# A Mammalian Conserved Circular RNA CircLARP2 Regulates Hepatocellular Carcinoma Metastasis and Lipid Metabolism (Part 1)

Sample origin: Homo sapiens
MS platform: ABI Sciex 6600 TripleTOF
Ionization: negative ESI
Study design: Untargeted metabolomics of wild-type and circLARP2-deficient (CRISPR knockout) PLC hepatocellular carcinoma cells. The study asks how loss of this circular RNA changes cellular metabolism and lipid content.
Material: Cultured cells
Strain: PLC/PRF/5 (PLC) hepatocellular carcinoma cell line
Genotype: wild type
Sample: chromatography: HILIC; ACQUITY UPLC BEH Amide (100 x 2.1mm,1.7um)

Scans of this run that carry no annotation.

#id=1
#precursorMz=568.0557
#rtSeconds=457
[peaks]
- 323.0253	1000
- 565.0455	453
- 568.0522	66
- 384.9775	59
- 324.0312	54
- 210.9980	44
- 326.0376	43
- 241.0069	40
- 320.9729	38
- 78.9597	37
- 402.9879	35
- 96.9724	26
- 325.0311	25
- 280.0245	14
- 272.9568	13
- 566.0379	12
- 305.0122	12
- 387.9968	11
END

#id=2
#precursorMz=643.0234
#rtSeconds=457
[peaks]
- 382.9895	1000
- 323.0279	863
- 643.0242	607
- 625.0122	531
- 565.0455	519
- 607.0139	400
- 588.9850	239
- 401.0186	178
- 444.9383	132
- 324.0262	123
- 568.0522	123
- 318.9923	98
- 325.0362	98
- 326.0249	98
- 364.9803	98
- 384.9720	98
- 402.9964	98
- 174.9426	74
- 326.0528	74
- 462.9630	74
- 480.9634	74
- 606.9619	73
- 96.9696	49
- 158.9239	49
- 241.0069	49
- 300.9912	49
- 323.9857	49
- 346.0494	49
- 365.0125	49
- 381.7888	49
- 383.9939	49
- 402.0097	49
- 464.9424	49
- 625.9927	49
- 626.0173	49
- 78.9622	25
END

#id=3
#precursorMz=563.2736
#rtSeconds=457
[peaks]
- 158.9257	1000
- 384.9831	964
- 323.0305	631
- 402.9909	409
- 482.9594	274
- 241.0047	239
- 78.9622	199
- 338.9893	189
- 96.9697	187
- 176.9313	138
- 111.0200	110
- 272.9523	110
- 305.0197	110
- 464.9486	110
- 210.9980	83
- 238.8935	83
- 259.0248	83
- 321.0460	83
- 174.9779	55
- 208.9924	55
- 238.9934	55
- 242.0136	55
- 280.0222	55
- 305.0369	55
- 339.9808	55
- 385.9846	55
- 403.9844	55
- 482.9841	55
- 180.9933	28
- 238.9803	28
- 282.0409	28
- 287.0063	28
- 300.0413	28
- 318.9547	28
- 320.9655	28
- 324.0237	28
END

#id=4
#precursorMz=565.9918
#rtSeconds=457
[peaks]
- 324.0288	1000
- 323.0255	639
- 385.9846	65
- 78.9585	50
- 384.9803	40
- 403.9957	34
- 96.9697	29
- 320.9755	29
- 321.9782	26
- 402.9937	25
- 241.0113	20
- 211.0021	17
- 325.0312	16
- 272.9569	15
- 242.0158	12
- 306.0218	10
- 158.9239	10
END

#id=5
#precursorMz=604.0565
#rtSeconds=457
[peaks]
- 604.0508	1000
- 384.9776	263
- 402.9881	177
- 300.0462	126
- 280.0199	97
- 359.9858	85
- 272.9546	55
- 298.0318	48
- 380.0091	41
- 158.9257	34
- 78.9585	23
- 323.0305	22
- 262.0140	14
- 305.0123	13
- 96.9711	12
- 587.0465	11
- 385.9956	10
- 282.0338	9
- 176.9369	9
- 258.9434	9
- 381.0178	6
- 566.0314	6
- 303.0841	6
- 111.0230	5
END

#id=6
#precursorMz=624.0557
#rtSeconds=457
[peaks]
- 323.0280	1000
- 300.0486	933
- 604.0577	417
- 402.9909	152
- 384.9803	114
- 280.0222	107
- 78.9585	66
- 380.0091	39
- 359.9805	35
- 96.9697	28
- 298.0221	28
- 298.0367	28
- 301.0474	28
- 606.0589	28
- 158.9310	21
- 210.9980	21
- 262.0140	21
- 359.9938	21
- 380.0255	21
- 382.9924	21
- 605.0424	21
- 176.9331	14
- 198.9948	14
- 272.9477	14
- 282.0291	14
- 303.0768	14
- 305.0123	14
- 305.0320	14
- 324.0212	14
- 381.0123	14
- 382.0195	14
- 526.0942	14
- 526.1232	14
- 566.0515	14
- 587.0193	14
- 588.9955	14
END

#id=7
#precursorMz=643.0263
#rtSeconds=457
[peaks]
- 383.0006	1000
- 323.0255	621
- 625.0125	611
- 300.0413	556
- 444.9473	338
- 607.0106	303
- 588.9887	294
- 604.0474	214
- 401.0019	167
- 384.9886	136
- 364.9831	108
- 96.9697	81
- 324.0364	81
- 384.0022	81
- 402.9994	81
- 462.9510	81
- 607.9803	81
- 78.9597	54
- 272.9709	54
- 305.0099	54
- 318.9748	54
- 480.9913	54
- 527.0454	54
- 625.0581	54
- 158.9239	27
- 174.9408	27
- 210.9980	27
- 238.8913	27
- 241.0091	27
- 270.9572	27
- 320.9680	27
- 346.0469	27
- 365.9797	27
- 381.7999	27
- 383.9637	27
- 509.0088	27
END

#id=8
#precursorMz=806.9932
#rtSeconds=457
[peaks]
- 402.9937	1000
- 482.9625	45
- 806.9890	43
- 404.0013	29
- 547.0413	22
- 644.9855	22
- 158.9257	15
- 305.0123	15
- 320.9630	15
- 320.9730	15
- 323.0381	15
- 401.7226	15
- 403.9844	15
- 644.9998	15
END

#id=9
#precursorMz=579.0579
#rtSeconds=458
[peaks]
- 448.0024	1000
- 346.0574	484
- 384.9941	484
- 482.9625	484
- 158.9275	387
- 254.9455	387
- 241.0135	290
- 96.9641	194
- 254.9545	194
- 272.9569	194
- 323.0305	194
- 336.9717	194
- 338.9841	194
- 384.9666	194
- 402.9994	194
- 403.0219	194
- 404.0042	194
- 447.9697	194
- 464.9547	194
- 78.9572	97
- 176.9462	97
- 254.0063	97
- 254.9321	97
- 312.9381	97
- 337.0130	97
- 337.0569	97
- 347.0592	97
- 402.9711	97
- 429.9887	97
- 481.0159	97
- 499.0247	97
- 561.0014	97
- 563.0167	97
- 579.0529	97
END

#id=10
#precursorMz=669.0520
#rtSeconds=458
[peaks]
- 323.0255	1000
- 300.0511	488
- 573.0331	224
- 346.0574	119
- 609.0028	71
- 408.9845	54
- 324.0339	45
- 344.9917	45
- 384.9749	45
- 426.9928	45
- 447.9935	45
- 402.9965	36
- 408.9959	36
- 424.9801	36
- 78.9572	27
- 402.0099	27
- 96.9697	18
- 210.9960	18
- 301.0498	18
- 322.0211	18
- 326.9720	18
- 410.9818	18
- 461.0121	18
- 475.0406	18
- 555.0334	18
- 566.0214	18
- 574.0460	18
- 587.0193	18
- 609.0548	18
- 614.9851	18
- 632.9838	18
- 633.0121	18
- 651.0018	18
END

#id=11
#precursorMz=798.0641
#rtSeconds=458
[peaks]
- 565.0423	1000
- 587.0295	325
- 323.0255	144
- 666.9918	91
- 566.0448	55
- 798.0724	30
- 346.0469	22
- 424.9743	22
- 588.0138	22
- 669.0183	22
- 384.9693	15
- 403.0050	15
- 504.9307	15
- 563.2568	15
- 573.0466	15
- 588.0513	15
END

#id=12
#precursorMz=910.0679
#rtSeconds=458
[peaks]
- 910.0597	1000
- 565.0390	196
- 688.9651	150
- 587.0193	112
- 323.0255	32
- 706.9990	32
- 809.0220	32
- 300.0413	21
- 402.9909	21
- 665.9979	21
- 667.0136	21
- 706.9728	21
- 892.0455	21
- 907.1923	21
- 208.0955	11
- 323.0356	11
- 424.9801	11
- 466.9747	11
- 482.9501	11
- 483.9542	11
- 566.9913	11
- 588.0308	11
- 646.0530	11
- 669.0401	11
- 689.9613	11
- 689.9761	11
- 690.0093	11
- 699.1710	11
- 748.9747	11
- 749.0209	11
- 780.0348	11
- 798.0685	11
- 907.1118	11
- 907.1330	11
END

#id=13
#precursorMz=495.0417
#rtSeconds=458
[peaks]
- 323.0230	1000
- 78.9597	87
- 364.9778	86
- 211.0083	61
- 96.9656	49
- 178.8823	49
- 111.0230	36
- 280.0247	36
- 382.9870	36
- 194.9659	24
- 324.0365	24
- 444.9474	24
- 458.9419	24
- 138.9855	12
- 158.9257	12
- 166.9733	12
- 298.0440	12
- 300.0438	12
- 301.0280	12
- 321.9859	12
- 322.0111	12
- 346.9363	12
- 365.9717	12
- 377.9822	12
- 450.0064	12
END

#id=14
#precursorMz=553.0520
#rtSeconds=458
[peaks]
- 323.0255	1000
- 96.9725	92
- 211.0022	92
- 229.0056	92
- 526.1073	69
- 78.9572	46
- 301.0523	46
- 322.0161	46
- 150.9698	23
- 228.9971	23
- 280.0247	23
- 300.0414	23
- 300.0609	23
- 324.0087	23
- 328.0503	23
- 344.0972	23
- 402.9995	23
- 526.1298	23
- 527.1036	23
END

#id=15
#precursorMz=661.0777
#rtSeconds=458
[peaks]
- 643.0566	1000
- 625.0443	848
- 439.9672	627
- 300.0511	514
- 323.0356	394
- 540.0605	394
- 360.0045	236
- 545.0845	236
- 342.0048	158
- 346.0523	158
- 380.0120	158
- 421.9817	158
- 457.9912	158
- 527.0649	158
- 78.9585	79
- 96.9656	79
- 96.9780	79
- 176.9313	79
- 282.0410	79
- 301.0475	79
- 313.0351	79
- 314.0353	79
- 421.9586	79
- 426.0063	79
- 503.1075	79
- 526.1008	79
- 607.0350	79
- 625.0793	79
END

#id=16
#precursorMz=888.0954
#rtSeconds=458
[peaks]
- 565.0458	1000
- 835.2862	260
- 835.2578	170
- 323.0281	99
- 587.0331	99
- 566.0550	40
- 646.0675	40
- 835.2090	40
- 836.2936	40
- 538.0183	20
- 588.0140	20
- 661.0719	20
- 666.9666	20
- 677.0930	20
- 704.9495	20
- 726.0116	20
- 726.0457	20
- 726.9888	20
- 885.2558	20
END

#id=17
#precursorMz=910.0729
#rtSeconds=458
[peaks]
- 910.0642	1000
- 689.0022	142
- 587.0297	115
- 565.0258	86
- 586.9990	86
- 835.2618	86
- 300.0511	57
- 689.9615	57
- 748.9980	57
- 835.3187	57
- 323.0180	29
- 565.0759	29
- 566.0383	29
- 646.0639	29
- 666.9847	29
- 689.9948	29
- 706.9842	29
- 836.2651	29
- 888.0968	29
END

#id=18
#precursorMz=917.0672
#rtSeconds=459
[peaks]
- 917.0548	1000
- 611.0402	96
- 910.0642	38
- 287.0064	19
- 565.0225	19
- 587.0297	19
- 611.0679	19
- 688.9764	19
- 819.0688	19
- 835.2659	19
- 899.0722	19
- 910.0134	19
- 910.0897	19
- 911.0521	19
END

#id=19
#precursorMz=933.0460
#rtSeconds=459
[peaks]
- 933.0424	1000
- 917.0548	225
- 587.0161	169
- 688.9727	169
- 565.0391	113
- 587.0331	113
- 300.0414	56
- 511.0652	56
- 611.0262	56
- 628.0408	56
- 772.0342	56
- 910.0684	56
END

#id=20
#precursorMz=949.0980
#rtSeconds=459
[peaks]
- 949.0859	1000
- 643.0637	97
- 933.0252	97
- 323.0180	48
- 565.0258	48
- 837.0496	48
- 918.0976	48
- 934.0212	48
- 946.0365	48
END

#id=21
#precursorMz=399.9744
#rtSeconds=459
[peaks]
- 178.8823	1000
- 78.9585	213
- 96.0077	88
- 155.0456	71
- 158.9222	71
- 176.9351	71
- 132.0343	53
- 180.8989	53
- 364.9886	53
- 96.9642	35
- 98.9557	35
- 162.8879	35
- 168.0299	35
- 179.8873	35
- 196.8914	35
- 274.9688	35
- 285.9148	35
- 383.0035	35
- 399.9785	35
- 88.0366	18
- 95.9733	18
- 111.0112	18
- 115.0083	18
- 116.9285	18
- 132.0198	18
- 164.9008	18
- 176.9986	18
- 179.8779	18
- 180.9159	18
- 193.9509	18
- 253.9751	18
- 256.9598	18
- 270.9711	18
- 300.0365	18
- 364.9644	18
- 382.9815	18
END

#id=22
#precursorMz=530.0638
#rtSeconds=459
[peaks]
- 300.0487	1000
- 96.9725	127
- 78.9585	120
- 229.0077	117
- 198.9968	40
- 158.9240	22
- 211.0042	22
- 282.0339	22
- 282.0434	17
- 301.0426	17
- 176.9332	11
- 179.8798	11
- 256.9553	11
- 274.9758	11
- 299.1026	11
- 321.9783	11
- 383.0035	11
- 400.9964	11
- 402.0720	11
- 432.0922	11
END

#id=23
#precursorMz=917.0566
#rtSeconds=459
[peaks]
- 917.0548	1000
- 835.2780	484
- 611.0436	103
- 836.2855	70
- 290.0807	35
- 384.9749	35
- 899.0469	35
- 305.0149	18
- 805.0265	18
- 832.6121	18
- 836.3058	18
- 898.3098	18
- 899.0680	18
- 914.1254	18
- 914.1636	18
END

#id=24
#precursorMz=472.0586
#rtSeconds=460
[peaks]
- 300.0437	1000
- 78.9585	255
- 96.9710	246
- 199.0027	45
- 342.0099	36
- 301.0546	32
- 435.9854	32
- 462.0927	25
- 128.0319	19
- 156.9338	19
- 241.0156	19
- 259.0271	19
- 282.0291	19
- 301.0376	19
- 323.9933	19
- 360.0017	19
- 454.0093	19
- 171.0064	13
- 174.9463	13
- 180.9914	13
- 229.0076	13
- 250.9097	13
- 305.9849	13
- 323.0305	13
- 338.0068	13
- 356.0244	13
- 403.9618	13
- 436.0118	13
- 453.9823	13
END

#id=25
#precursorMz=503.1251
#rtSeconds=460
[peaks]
- 503.1198	1000
- 300.0437	844
- 282.0362	227
- 96.9697	219
- 180.9895	215
- 78.9597	166
- 402.0718	62
- 485.1109	50
- 264.0239	37
- 301.0571	37
- 342.0514	37
- 184.0553	25
- 199.0007	25
- 301.0400	25
- 119.0346	12
- 166.0449	12
- 299.1195	12
- 323.0204	12
- 342.0020	12
- 346.0521	12
- 355.9634	12
- 383.9857	12
- 391.0001	12
- 410.9675	12
- 462.0958	12
- 485.1635	12
- 501.5767	12
END

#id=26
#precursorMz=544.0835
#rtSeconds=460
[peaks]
- 300.0486	1000
- 526.1102	146
- 78.9597	123
- 96.9697	100
- 199.0047	63
- 241.0134	63
- 323.0254	63
- 229.0140	31
- 243.0333	31
- 282.0291	31
- 301.0522	31
- 320.9805	31
- 338.9866	31
- 503.1293	31
- 111.0171	16
- 138.9755	16
- 158.9274	16
- 171.9779	16
- 243.0114	16
- 264.0330	16
- 313.0524	16
- 314.0426	16
- 320.9528	16
- 338.9685	16
- 432.0102	16
- 526.1715	16
END

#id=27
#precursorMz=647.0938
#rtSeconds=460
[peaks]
- 300.0486	1000
- 323.0254	862
- 346.0547	200
- 78.9597	35
- 211.0041	24
- 96.9655	24
- 324.0363	22
- 301.0546	22
- 199.0027	21
- 402.9937	18
- 282.0385	14
- 347.0566	11
END

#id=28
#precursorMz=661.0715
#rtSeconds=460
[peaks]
- 300.0461	1000
- 643.0457	742
- 625.0369	521
- 439.9876	222
- 527.0582	154
- 323.0254	153
- 313.0350	123
- 346.0573	123
- 360.0124	123
- 421.9671	123
- 540.0472	123
- 545.0712	123
- 301.0449	92
- 323.0027	92
- 323.0481	92
- 324.0363	92
- 380.0063	92
- 644.0473	92
- 78.9585	62
- 96.9683	62
- 301.0351	62
- 314.0402	62
- 323.9883	62
- 337.0465	62
- 342.0020	62
- 360.0257	62
- 421.9469	62
- 421.9844	62
- 429.1091	62
- 457.9940	62
- 509.0626	62
- 540.0733	62
- 607.0347	62
- 607.0555	62
- 626.0350	62
- 643.0100	61
END

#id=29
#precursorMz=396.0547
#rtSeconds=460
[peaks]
- 96.0076	1000
- 143.0500	1000
- 155.0455	1000
- 86.0232	750
- 78.9659	500
- 113.0382	500
- 120.0162	500
- 142.0468	500
- 169.0623	500
- 175.0151	500
- 202.0190	500
- 220.0221	500
- 58.0265	250
- 86.0323	250
- 96.9697	250
- 128.0303	250
- 143.0349	250
- 168.0244	250
- 174.0238	250
- 186.0432	250
END

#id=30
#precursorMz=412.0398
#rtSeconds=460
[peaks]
- 300.0461	1000
- 78.9597	635
- 96.9697	367
- 199.0007	118
- 282.0338	54
- 143.0433	36
- 301.0498	36
- 120.0070	18
- 120.0455	18
- 123.0570	18
- 171.0835	18
- 180.9933	18
- 202.0130	18
- 264.0216	18
- 299.1074	18
END

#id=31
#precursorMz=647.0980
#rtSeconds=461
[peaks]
- 300.0485	1000
- 323.0253	624
- 346.0494	238
- 96.9696	43
- 199.0066	43
- 78.9597	27
- 324.0287	27
- 282.0385	15
- 301.0472	14
- 280.0244	11
- 299.1049	11
END

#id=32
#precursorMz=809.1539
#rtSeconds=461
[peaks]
- 300.0558	1000
- 323.0329	640
- 346.0520	179
- 384.9774	111
- 402.9935	83
- 485.1046	83
- 606.0863	83
- 198.9986	56
- 282.0408	56
- 485.1263	56
- 565.0888	56
- 78.9572	28
- 96.9669	28
- 299.1122	28
- 301.0545	28
- 322.0159	28
- 324.0160	28
- 347.0512	28
- 463.1534	28
- 485.1541	28
- 503.1354	28
- 508.0991	28
- 526.0972	28
- 532.0408	28
- 606.0587	28
- 647.0567	28
- 647.1425	28
- 729.9843	28
- 806.5775	28
END

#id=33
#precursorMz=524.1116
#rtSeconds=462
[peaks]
- 304.0608	1000
- 306.0757	979
- 348.0834	731
- 272.0939	403
- 175.0206	394
- 128.0382	317
- 143.0483	317
- 254.0779	317
- 296.0870	317
- 314.0923	317
- 346.0651	317
- 524.1138	317
- 330.0714	253
- 160.0098	190
- 177.0377	190
- 179.0439	190
- 185.0555	190
- 210.0886	190
- 219.0519	190
- 288.0594	190
- 376.0830	190
- 139.0583	127
- 185.0440	127
- 197.0510	127
- 226.0952	127
- 227.0618	127
- 239.0628	127
- 245.0549	127
- 245.0637	127
- 270.0558	127
- 286.0524	127
- 323.0202	127
- 358.0793	127
- 378.0912	127
- 99.0618	63
- 105.9984	63
END

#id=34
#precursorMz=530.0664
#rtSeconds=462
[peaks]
- 300.0485	1000
- 96.9669	185
- 78.9584	88
- 199.0026	70
- 229.0139	55
- 272.0893	37
- 301.0570	37
- 210.9979	28
- 304.0583	28
- 306.0708	28
- 346.0677	28
- 128.0366	19
- 185.0555	19
- 282.0337	19
- 348.0781	19
END

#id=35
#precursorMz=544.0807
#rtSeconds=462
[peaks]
- 300.0461	1000
- 322.0411	137
- 241.0090	86
- 96.9710	72
- 78.9584	71
- 199.0006	52
- 243.0222	39
- 282.0361	39
- 301.0472	39
- 536.0706	39
- 158.9221	26
- 243.0113	26
- 292.9834	26
- 320.9754	26
- 323.0228	26
- 338.9813	26
- 213.0193	13
- 242.9850	13
- 322.8460	13
- 324.0363	13
- 383.9911	13
- 397.1617	13
- 428.2014	13
- 429.1847	13
- 536.0316	13
END

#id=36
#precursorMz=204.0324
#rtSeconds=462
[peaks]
- 82.0700	1000
END

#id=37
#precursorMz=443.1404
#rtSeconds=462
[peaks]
- 96.9655	1000
- 128.0366	899
- 78.9584	648
- 181.0575	648
- 96.9779	324
- 158.9274	324
- 259.0202	324
- 266.1102	324
- 309.1167	324
- 310.0934	324
- 327.1218	324
- 346.0468	324
- 88.0379	162
- 110.9785	162
- 127.0511	162
- 132.0246	162
- 137.0721	162
- 138.0527	162
- 168.9892	162
- 176.8957	162
- 199.0740	162
- 239.0541	162
- 239.0693	162
- 256.0909	162
- 291.0888	162
- 291.1128	162
- 308.0307	162
- 310.1131	162
- 327.1422	162
- 328.1010	162
- 443.1380	162
END

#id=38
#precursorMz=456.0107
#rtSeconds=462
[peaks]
- 225.0168	1000
- 300.0485	519
- 446.1008	518
- 96.9682	489
- 154.9737	457
- 78.9572	256
- 243.0288	256
- 180.9895	153
- 345.0542	153
- 199.0006	102
- 234.9161	102
- 323.9857	102
- 365.9419	102
- 383.9635	102
- 428.0996	102
- 437.9856	102
- 111.0215	51
- 128.0366	51
- 143.0433	51
- 178.8709	51
- 180.9762	51
- 215.0648	51
- 240.9523	51
- 264.0192	51
- 282.0314	51
- 285.0315	51
- 305.0539	51
- 318.9220	51
- 323.0127	51
- 323.9983	51
- 324.0110	51
- 342.0487	51
- 378.8621	51
- 401.9533	51
END

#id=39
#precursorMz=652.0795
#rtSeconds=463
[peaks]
- 652.0739	1000
- 96.9710	191
- 323.0202	166
- 554.0934	108
- 211.0061	91
- 634.0764	50
- 328.0450	40
- 346.0598	40
- 408.0273	40
- 419.0567	40
- 540.0405	40
- 572.1049	40
- 134.0472	30
- 384.9747	30
- 517.0255	30
- 634.0976	30
- 78.9559	20
- 300.0461	20
- 305.0171	20
- 437.0509	20
- 554.1331	20
- 634.0339	20
- 111.0156	10
- 210.9857	10
- 214.0069	10
- 272.9568	10
- 300.0631	10
- 305.0367	10
- 316.8576	10
- 322.0210	10
- 322.0436	10
- 324.0186	10
- 329.0383	10
- 346.0442	10
- 350.0576	10
- 384.9995	10
END

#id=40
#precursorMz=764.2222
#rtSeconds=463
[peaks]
- 300.0509	1000
- 463.1625	751
- 652.0775	497
- 323.0278	294
- 652.0488	292
- 96.9669	221
- 78.9622	147
- 214.0110	147
- 323.0101	147
- 464.1912	147
- 572.1015	147
- 634.0622	147
- 199.0006	74
- 210.9877	74
- 211.0041	74
- 328.0654	74
- 346.0442	74
- 402.0012	74
- 417.1604	74
- 442.0029	74
- 464.0701	74
- 542.8917	74
- 554.0735	74
- 572.1183	74
- 652.0273	74
- 652.1241	74
- 652.2103	74
END
